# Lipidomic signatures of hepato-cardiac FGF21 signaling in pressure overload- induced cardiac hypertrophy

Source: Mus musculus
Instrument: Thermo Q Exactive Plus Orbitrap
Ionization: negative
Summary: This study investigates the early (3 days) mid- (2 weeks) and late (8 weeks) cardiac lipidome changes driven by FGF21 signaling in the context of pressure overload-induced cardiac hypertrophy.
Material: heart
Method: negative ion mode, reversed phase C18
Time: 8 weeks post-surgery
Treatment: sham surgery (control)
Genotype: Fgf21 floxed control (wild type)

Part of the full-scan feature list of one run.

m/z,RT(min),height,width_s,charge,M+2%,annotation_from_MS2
187.8878,0.65,8.4e5,24,-,-,
160.9748,0.65,5.5e5,9,-,-,
189.8880,0.65,5.3e5,24,-,-,
159.9780,0.65,4.9e5,11,1,-,
159.9743,0.65,4.5e5,10,-,-,
158.8848,0.65,4.5e5,34,-,-,
198.8635,0.65,4.3e5,37,-,-,
242.1758,0.65,4.1e5,10,-,-,
225.1239,0.68,4.1e7,6,-,-,C11H17N2O3-
200.8580,0.68,3.7e6,37,-,-,
199.8501,0.68,1.1e6,13,-,-,
201.8581,0.68,9.3e5,27,-,-,
161.8844,0.68,7.0e5,38,-,-,
258.9008,0.68,5.7e5,27,-,-,
289.9493,0.68,5.0e5,6,-,-,
248.8256,0.68,4.1e5,37,-,-,
243.8240,0.71,7.2e5,37,-,-,
336.8562,0.71,6.6e5,37,1,-,
242.8232,0.71,5.1e5,27,-,-,
334.8555,0.71,4.1e5,37,-,-,
243.9057,0.72,4.6e5,41,1,-,
293.1759,0.74,7.3e7,4,1,-,
236.1050,0.74,1.6e7,4,1,-,
221.1540,0.74,9.0e6,4,1,-,
297.1528,0.74,1.8e6,5,1,6,
309.1709,0.74,1.5e6,5,1,-,
431.1843,0.74,1.0e6,4,-,-,
265.1480,0.74,8.8e5,5,-,-,
239.1285,0.77,1.6e6,4,-,-,
293.1700,0.77,1.3e6,4,1,-,
244.8228,0.77,7.4e5,37,-,-,
311.1690,0.82,2.4e6,5,1,4,
246.8236,0.82,9.9e5,37,-,-,
199.8502,0.82,8.8e5,10,-,-,
240.8250,0.83,6.3e5,31,-,-,
325.1847,0.89,2.5e6,5,1,4,
612.3312,0.92,1.4e7,5,1,6,
184.8887,0.92,5.0e5,19,-,-,
508.2681,0.94,9.6e6,7,1,4,
524.2783,0.96,9.5e6,4,1,-,LPE 22:6; C27H44NO7P [M-H]-
588.3312,0.96,3.2e6,5,1,6,LPC 20:4; C28H50NO7P [M+HCOO]-
564.3310,0.99,9.9e6,6,1,5,LPC 18:2; C26H50NO7P [M+HCOO]-
552.2738,0.99,6.6e5,4,1,-,
500.2788,1.00,8.5e5,4,1,-,
339.2004,1.01,1.5e6,6,1,4,
156.8936,1.01,5.4e5,14,-,-,
476.2786,1.03,6.1e5,5,1,-,LPE 18:2; C23H44NO7P [M-H]-
279.2332,1.04,1.5e6,4,1,-,
187.8878,1.05,4.4e5,6,-,-,
243.8992,1.06,6.5e5,24,-,-,
590.3470,1.06,5.6e5,6,1,-,LPC 20:3; C28H52NO7P [M+HCOO]-
244.8970,1.06,5.3e5,24,-,-,
199.8502,1.10,7.6e5,14,-,-,
464.2780,1.15,2.5e7,4,1,3,
156.8936,1.16,5.3e5,6,-,-,
187.8878,1.16,4.8e5,35,-,-,
540.3307,1.21,6.0e7,5,1,4,
480.3099,1.21,1.7e6,5,1,-,
255.2329,1.21,1.1e6,4,1,-,
1035.6643,1.21,1.0e6,4,1,16,
473.2827,1.21,4.6e5,5,1,-,
492.3546,1.26,5.4e5,4,1,-,
452.2788,1.28,2.9e6,4,1,3,LPE 16:0; C21H44NO7P [M-H]-
566.3468,1.29,3.6e6,10,1,5,LPC 18:1; C26H52NO7P [M+HCOO]-
281.2488,1.29,7.8e5,4,1,-,
225.1240,1.30,4.4e5,23,-,-,
199.8502,1.33,8.0e5,10,-,-,
478.2942,1.33,5.7e5,4,1,-,LPE 18:1; C23H46NO7P [M-H]-
554.3467,1.43,2.2e6,4,1,4,
436.2838,1.46,1.1e6,5,1,-,
199.8502,1.46,8.8e5,16,-,-,
188.8866,1.47,4.6e5,24,-,-,
462.2995,1.52,6.6e5,5,1,-,
244.8229,1.53,6.6e5,26,-,-,
240.8250,1.53,6.0e5,26,-,-,
246.8237,1.54,9.2e5,25,-,-,
243.8240,1.54,6.4e5,25,1,-,
336.8563,1.54,5.5e5,25,1,-,
244.8970,1.64,8.0e5,24,-,-,
243.8992,1.65,9.3e5,26,-,-,
568.3620,1.71,4.4e7,5,1,5,
508.3409,1.71,1.0e6,5,1,-,C25H51NO7P-
1091.7265,1.71,6.3e5,4,1,22,
520.3856,1.76,9.2e5,4,1,4,
480.3098,1.80,5.3e6,4,1,4,
582.3783,2.04,7.3e5,6,1,6,LPC 19:0; C27H56NO7P [M+HCOO]-
464.3148,2.07,1.4e6,5,1,3,
188.8866,2.15,4.7e5,78,-,-,
596.3940,2.46,1.1e6,6,1,6,LPC 20:0; C28H58NO7P [M+HCOO]-
465.3046,2.46,6.0e5,5,1,5,
187.8878,2.55,4.6e5,110,-,-,
358.1778,2.68,6.1e5,4,-,-,
355.1589,2.70,4.4e5,4,-,-,
200.8580,2.81,7.0e6,6,-,-,
242.9057,2.81,3.9e6,7,1,5,
158.9743,2.81,3.9e6,6,1,4,
535.1812,2.81,2.9e6,5,1,36,
473.2213,2.81,2.2e6,5,-,-,
532.1819,2.81,2.1e6,5,-,-,
533.1803,2.81,1.9e6,5,-,-,
199.8502,2.81,1.9e6,13,-,-,
457.2267,2.81,1.8e6,5,-,-,
529.1827,2.81,1.8e6,5,1,58,
201.8581,2.81,1.8e6,6,1,-,
534.1822,2.81,1.4e6,5,-,-,
150.8883,2.81,9.9e5,5,-,-,
258.9008,2.81,9.9e5,6,-,-,
243.9057,2.81,8.8e5,6,1,-,
198.8636,2.81,7.0e5,7,-,-,
216.8531,2.81,6.6e5,7,-,-,
217.8776,2.81,5.7e5,8,-,-,
156.8936,2.81,5.4e5,128,-,-,
159.9744,2.81,5.3e5,6,-,-,
152.8853,2.81,4.8e5,5,-,-,
199.8502,3.13,7.4e5,8,-,-,
199.8502,3.21,7.3e5,6,-,-,
188.8866,3.25,4.4e5,10,-,-,
188.8866,3.31,4.4e5,8,-,-,
217.8776,3.34,4.8e5,67,-,-,
199.8502,3.36,7.5e5,7,-,-,
865.5035,3.38,3.8e6,4,1,15,
199.8502,3.43,8.2e5,3,-,-,
199.8502,3.51,8.0e5,5,-,-,
841.5034,3.54,4.5e5,5,1,16,PG 42:10; C48H75O10P [M-H]-
204.9396,3.54,4.1e5,11,-,-,
156.8936,3.58,5.3e5,14,-,-,
244.8970,3.61,2.3e6,107,1,2,
245.8946,3.61,1.3e6,104,-,-,
198.9034,3.61,8.7e5,106,-,-,
867.5195,3.61,6.0e5,4,1,16,PG 44:11; C50H77O10P [M-H]-
243.8993,3.63,3.2e6,104,-,-,
246.8236,3.63,1.2e6,187,-,-,
199.8502,3.63,9.4e5,7,-,-,
240.8251,3.63,7.2e5,187,-,-,
383.1902,3.63,4.3e5,4,-,-,
817.5037,3.66,3.7e6,5,1,15,PG 40:8; C46H75O10P [M-H]-
187.8878,3.77,4.6e5,35,-,-,
336.8563,3.80,6.6e5,124,-,-,
334.8556,3.80,4.2e5,124,-,-,
160.8915,3.81,6.4e5,166,-,-,
156.8936,3.81,5.8e5,49,-,-,
248.8256,3.81,4.3e5,188,-,-,
769.5034,3.97,1.3e6,5,1,12,PG 36:4; C42H75O10P [M-H]-
199.8502,4.03,7.8e5,8,-,-,
896.5462,4.03,4.4e5,5,1,19,PC 42:11; C50H78NO8P [M+HCOO]-
184.8887,4.05,4.1e5,53,-,-,
244.8229,4.07,8.3e5,187,-,-,
199.8502,4.10,7.4e5,3,-,-,
245.8242,4.15,4.6e5,124,-,-,
243.8241,4.17,8.4e5,187,-,-,
190.8874,4.17,6.8e5,78,-,-,
188.8866,4.17,4.9e5,69,-,-,
872.5459,4.20,2.8e6,6,1,16,PC 40:9; C48H78NO8P [M+HCOO]-
857.5195,4.27,5.2e5,6,1,16,
819.5194,4.31,7.2e5,6,1,16,C46H77O10P [M-H]-
242.8234,4.33,4.8e5,188,1,-,
199.8502,4.37,8.2e5,22,-,-,
784.4932,4.42,4.4e6,6,1,12,PE 40:9; C45H72NO8P [M-H]-
922.5617,4.42,3.5e6,6,1,17,PC 44:12; C52H80NO8P [M+HCOO]-
844.5142,4.42,7.6e5,6,1,14,
156.8936,4.46,5.4e5,9,-,-,
848.5457,4.48,1.4e6,7,1,14,PC 38:7; C46H78NO8P [M+HCOO]-
199.8502,4.55,7.7e5,7,-,-,
822.5303,4.56,3.3e6,6,1,12,PC 36:6; C44H76NO8P [M+HCOO]-
881.5196,4.56,2.3e6,5,1,16,PI 38:6; C47H79O13P [M-H]-
199.8502,4.63,7.0e5,16,-,-,
156.8936,4.63,5.4e5,4,-,-,
824.5463,4.65,2.1e6,5,1,13,
204.9395,4.65,4.9e5,23,-,-,
187.8878,4.65,4.4e5,44,-,-,
834.5092,4.67,1.3e6,6,1,14,PE 44:12; C49H74NO8P [M-H]-
745.5512,4.70,1.9e6,7,1,9,SM 34:2;O2; C39H77N2O6P [M+HCOO]-
898.5617,4.71,2.0e6,6,1,17,PC 42:10; C50H80NO8P [M+HCOO]-
156.8936,4.71,4.9e5,5,-,-,
771.5190,4.72,5.9e5,6,1,12,
760.4929,4.74,4.8e5,6,1,-,C43H71NO8P-
848.5457,4.79,7.0e6,12,1,13,PC 38:7; C46H78NO8P [M+HCOO]-
924.5773,4.81,9.1e5,7,1,19,PC 44:11; C52H82NO8P [M+HCOO]-
734.4775,4.83,7.2e5,6,1,11,C41H70NO8P [M-H]-
857.5194,4.86,3.3e6,6,1,16,
798.5299,4.86,4.1e5,5,1,13,PC 34:4; C42H76NO8P [M+HCOO]-
204.9395,4.87,4.6e5,12,-,-,
859.5883,4.87,4.2e5,16,1,-,
156.8936,4.89,6.1e5,11,-,-,
158.0810,4.89,4.1e5,12,-,-,
793.5030,4.91,6.8e5,7,1,12,PG 38:6; C44H75O10P [M-H]-
187.8877,4.91,5.3e5,52,-,-,
202.9388,4.91,5.1e5,53,-,-,
156.8935,4.94,7.5e5,4,-,-,
159.8926,4.94,7.4e5,226,-,-,
188.8866,4.94,5.6e5,74,-,-,
762.5091,4.94,4.9e5,4,1,-,
874.5610,4.95,7.7e7,8,1,16,
204.9394,4.95,7.7e5,7,-,-,
814.5400,4.95,7.6e5,8,1,11,C47H78NO8P [M-H]-
768.4977,4.95,7.4e5,6,1,14,
161.8928,4.95,4.6e5,42,-,-,
190.8873,4.97,8.2e5,29,-,-,
198.9409,4.97,4.8e5,42,-,-,
988.5382,4.98,4.3e5,10,-,-,
883.5344,4.99,1.4e6,8,1,20,
810.5085,4.99,7.8e5,7,1,16,PE 42:10; C47H74NO8P [M-H]-
790.5034,4.99,5.1e5,7,1,14,
760.4927,5.00,5.2e6,6,1,10,PE 38:7; C43H72NO8P [M-H]-
833.5193,5.03,1.1e6,6,1,11,
158.0810,5.03,4.8e5,33,-,-,
774.5299,5.05,6.0e5,8,1,-,PC 32:2; C40H76NO8P [M+HCOO]-
848.5456,5.07,1.7e6,7,1,-,
733.5511,5.14,8.1e5,7,1,10,SM 33:1;O2; C38H77N2O6P [M+HCOO]-
243.8992,5.15,8.7e5,8,-,-,
242.9056,5.15,5.8e5,11,-,-,
859.5352,5.17,1.4e6,6,1,13,
836.5455,5.18,6.5e6,7,1,14,
820.5143,5.22,3.6e6,8,1,15,
246.8236,5.22,5.5e5,15,-,-,
158.9742,5.24,2.0e6,80,-,-,
180.8584,5.26,5.4e5,8,-,-,
886.4338,5.27,2.2e6,5,1,19,
964.3894,5.27,5.8e5,5,1,50,
786.5089,5.29,5.8e7,7,1,13,
963.3911,5.29,4.8e5,5,-,-,
961.3894,5.29,4.4e5,5,1,-,
935.4379,5.30,6.0e5,8,-,-,
850.5610,5.31,1.1e7,8,1,13,PC 38:6; C46H80NO8P [M+HCOO]-
900.5770,5.31,7.5e5,10,1,23,C50H82NO8P [M+HCOO]-
824.5457,5.33,2.9e6,8,1,12,PC 36:5; C44H78NO8P [M+HCOO]-
846.5298,5.36,1.8e6,7,1,-,
800.5455,5.36,1.7e6,22,1,13,PC 34:3; C42H78NO8P [M+HCOO]-
736.4932,5.36,6.9e5,7,1,11,
876.5771,5.39,3.7e6,6,1,14,PC 40:7; C48H82NO8P [M+HCOO]-
862.5613,5.39,1.6e6,10,1,-,PC 39:7; C47H80NO8P [M+HCOO]-
760.4930,5.39,1.0e6,6,1,12,
156.8936,5.39,4.8e5,9,-,-,
172.0968,5.39,4.1e5,151,-,-,
763.5614,5.41,5.4e5,6,1,-,
859.5882,5.41,4.9e5,48,-,-,
718.4826,5.42,7.4e5,7,1,13,
243.8991,5.44,8.4e5,8,-,-,
242.9056,5.44,6.2e5,8,-,-,
745.5037,5.45,7.2e6,8,1,11,PG 34:2; C40H75O10P [M-H]-
200.8580,5.45,1.2e6,9,-,-,
790.5400,5.48,4.1e5,7,1,12,
858.5664,5.51,1.4e6,8,1,17,
826.5617,5.53,1.7e7,7,1,13,
748.4931,5.53,1.0e6,7,1,13,
812.5458,5.54,7.6e5,8,1,16,
871.5352,5.54,4.6e5,6,1,15,PI 37:4; C46H81O13P [M-H]-
744.4985,5.62,6.0e5,8,-,-,
156.8936,5.64,5.4e5,11,-,-,
762.5090,5.65,4.9e6,7,1,13,PE 38:6; C43H74NO8P [M-H]-
812.5250,5.65,2.0e6,7,1,14,C47H76NO8P [M-H]-
736.4934,5.69,1.1e6,6,1,13,PE 36:5; C41H72NO8P [M-H]-
199.8502,5.69,5.0e5,10,-,-,
200.8580,5.71,1.6e6,12,-,-,
325.1848,5.71,1.1e6,49,-,-,
246.8237,5.71,8.2e5,12,-,-,
242.9057,5.71,6.8e5,13,-,-,
244.8970,5.71,6.7e5,11,-,-,
244.8229,5.71,5.3e5,11,-,-,
240.8250,5.71,5.0e5,11,-,-,
774.5088,5.73,2.3e6,9,1,-,PE 39:7; C44H74NO8P [M-H]-
243.8992,5.73,1.1e6,12,-,-,
243.8240,5.73,5.6e5,11,1,56,
860.5891,5.73,4.1e5,30,1,19,
336.8563,5.73,4.1e5,11,1,44,
788.5248,5.74,3.6e6,6,1,14,
491.3417,5.74,2.4e6,6,1,9,
800.5456,5.74,1.2e6,7,-,-,PC 34:3; C42H78NO8P [M+HCOO]-
156.8936,5.74,5.7e5,8,-,-,
838.5613,5.77,4.4e5,13,-,-,
788.5451,5.78,8.9e5,6,1,-,
202.9387,5.84,5.2e5,43,-,-,
729.6159,5.86,6.0e5,10,1,19,
850.5608,5.87,2.4e8,8,1,15,PC 38:6; C46H80NO8P [M+HCOO]-
747.5663,5.87,8.0e6,8,1,12,
804.5190,5.87,5.1e6,9,1,13,
790.5408,5.87,2.7e6,7,1,13,
840.5332,5.87,5.6e5,8,1,31,
162.8921,5.88,1.9e6,13,-,-,
190.8871,5.88,1.9e6,9,-,-,
156.8934,5.88,1.3e6,10,-,-,
159.8924,5.88,1.3e6,12,-,-,
160.8914,5.88,1.2e6,20,-,-,
188.8864,5.88,1.1e6,10,-,-,
187.8875,5.88,1.1e6,10,-,-,
158.8915,5.88,9.6e5,7,-,-,
222.8773,5.88,9.3e5,8,-,-,
161.8844,5.88,9.0e5,4,-,-,
164.8941,5.88,8.2e5,10,-,-,
189.8878,5.88,8.0e5,9,-,-,
204.9395,5.88,7.9e5,41,-,-,
155.8856,5.88,7.4e5,10,-,-,
161.8927,5.88,7.2e5,18,-,-,
186.8868,5.88,7.2e5,9,-,-,
159.8835,5.88,7.0e5,13,1,27,
158.8846,5.88,6.6e5,11,-,-,
219.8778,5.88,5.7e5,10,-,-,
216.8786,5.88,5.4e5,8,-,-,
220.8766,5.88,5.2e5,8,-,-,
201.9399,5.88,4.8e5,41,-,-,
163.8862,5.88,4.2e5,8,-,-,
184.8885,5.90,1.0e6,10,-,-,
224.8793,5.90,4.1e5,7,-,-,
909.5505,5.92,6.3e6,5,1,16,PI 40:6; C49H83O13P [M-H]-
738.5085,5.92,5.3e6,6,1,8,PE 36:4; C41H74NO8P [M-H]-
161.8843,5.92,8.7e5,18,-,-,
561.2267,5.92,8.2e5,5,-,-,
560.2281,5.92,7.4e5,5,-,-,
964.5377,5.92,5.4e5,12,1,20,
770.5136,5.93,3.6e7,5,1,12,C45H74NO7P [M-H]-
563.2274,5.93,1.0e6,5,1,34,
867.5510,5.93,7.5e5,9,1,18,
158.8919,5.93,7.1e5,18,-,-,
562.2288,5.93,6.6e5,4,-,-,
557.2291,5.93,6.5e5,4,-,-,
870.4386,5.95,2.0e6,5,1,17,
830.5352,5.95,1.7e6,9,1,12,
886.4335,5.95,8.1e5,4,1,23,
948.3937,5.95,5.3e5,4,1,-,
750.5295,6.02,8.9e5,7,1,-,C38H76NO8P [M+HCOO]-
876.5768,6.08,2.2e7,8,1,15,
744.4981,6.08,4.7e5,8,1,14,
156.8936,6.10,5.6e5,9,-,-,
187.8877,6.10,4.9e5,16,-,-,
158.0810,6.14,4.7e5,20,-,-,
773.5822,6.16,1.5e6,7,1,13,SM 36:2;O2; C41H81N2O6P [M+HCOO]-
859.5881,6.16,4.5e5,12,1,18,
190.8873,6.19,6.0e5,4,-,-,
834.5302,6.20,1.8e7,9,1,15,PS 40:6; C46H78NO10P [M-H]-
200.8580,6.21,6.3e5,9,-,-,
180.8584,6.21,4.5e5,11,-,-,
776.5451,6.23,1.7e6,10,1,12,
732.4982,6.23,7.1e5,7,1,13,
790.7014,6.27,4.7e5,10,1,25,
892.5349,6.30,3.9e6,13,1,16,
902.5916,6.30,6.7e5,7,1,-,PC 42:8; C50H84NO8P [M+HCOO]-
828.5672,6.33,6.9e6,10,-,-,
985.4751,6.33,5.8e5,6,1,-,
885.5502,6.34,6.4e7,7,1,15,
762.5084,6.36,1.9e8,8,1,13,PE 38:6; C43H74NO8P [M-H]-
826.5609,6.36,5.1e7,10,1,-,
829.5700,6.36,1.4e6,8,-,-,
766.5392,6.36,6.5e5,9,-,-,
878.4289,6.36,5.3e5,10,1,-,
862.4334,6.37,7.0e6,9,1,18,
821.5345,6.37,2.5e6,6,1,18,
940.3889,6.37,1.6e6,10,1,57,
938.3895,6.37,1.3e6,11,1,-,
937.3888,6.37,1.3e6,9,-,-,
934.3897,6.37,1.0e6,9,1,54,
911.5659,6.39,2.3e6,6,1,21,
911.4373,6.39,4.4e5,13,-,-,
746.5136,6.43,9.9e5,6,-,-,C43H73NO7P-
852.5763,6.44,2.3e7,9,1,15,PC 38:5; C46H82NO8P [M+HCOO]-
720.4978,6.44,1.2e6,7,1,19,C41H72NO7P [M-H]-
180.8583,6.49,4.2e5,15,-,-,
966.4046,6.51,1.4e6,9,1,47,
818.5348,6.51,7.3e5,15,-,-,
864.5767,6.51,6.4e5,8,1,17,
772.5292,6.51,4.3e5,7,1,-,C45H76NO7P [M-H]-
888.4493,6.52,5.4e6,7,1,22,
964.4046,6.52,1.2e6,9,1,-,
749.5815,6.52,1.1e6,7,1,14,SM 34:0;O2; C39H81N2O6P [M+HCOO]-
963.4048,6.52,9.1e5,9,-,-,
960.4053,6.52,7.1e5,7,1,83,
904.4443,6.52,4.4e5,11,1,-,
788.5244,6.53,1.1e8,8,1,13,PE 40:7; C45H76NO8P [M-H]-
861.5500,6.55,7.1e6,6,1,13,PI 36:2; C45H83O13P [M-H]-
847.4436,6.55,1.3e6,7,1,23,
747.5190,6.59,3.3e7,8,1,11,PG 34:1; C40H77O10P [M-H]-
834.5661,6.59,2.6e7,9,1,15,
158.9742,6.61,1.6e6,42,-,-,
802.5612,6.62,5.5e7,9,1,12,
878.5924,6.62,9.0e5,10,1,18,
811.5326,6.62,6.0e5,12,1,-,
742.5402,6.63,6.0e5,8,1,13,
156.8935,6.63,4.8e5,6,-,-,
810.5294,6.66,1.0e6,12,-,-,
752.5498,6.68,2.5e6,9,1,12,
156.8935,6.68,4.6e5,3,-,-,
190.8873,6.71,5.6e5,10,-,-,
722.5138,6.73,7.1e5,8,1,11,
836.5453,6.77,5.0e5,12,1,-,
864.5767,6.79,6.5e6,9,1,16,PC 39:6; C47H82NO8P [M+HCOO]-
860.5817,6.79,2.9e6,10,1,16,
761.5821,6.79,1.3e6,8,1,13,
814.5402,6.79,1.2e6,8,1,14,PE 42:8; C47H78NO8P [M-H]-
828.5773,6.80,1.7e7,10,1,13,
848.5454,6.80,6.5e6,10,1,-,
160.8914,6.80,5.4e5,3,-,-,
156.8935,6.80,4.3e5,7,-,-,
738.5091,6.82,1.4e7,7,1,11,
190.8873,6.83,5.7e5,7,-,-,
797.5348,6.83,4.2e5,8,1,9,PG 38:4; C44H79O10P [M-H]-
159.8926,6.85,5.2e5,29,-,-,
156.8936,6.85,4.9e5,3,-,-,
161.8844,6.90,4.0e5,36,-,-,
764.5443,6.93,8.2e5,7,1,12,
786.5299,6.94,6.0e5,14,1,-,
836.5819,6.95,1.3e7,9,1,13,C47H83NO9P-
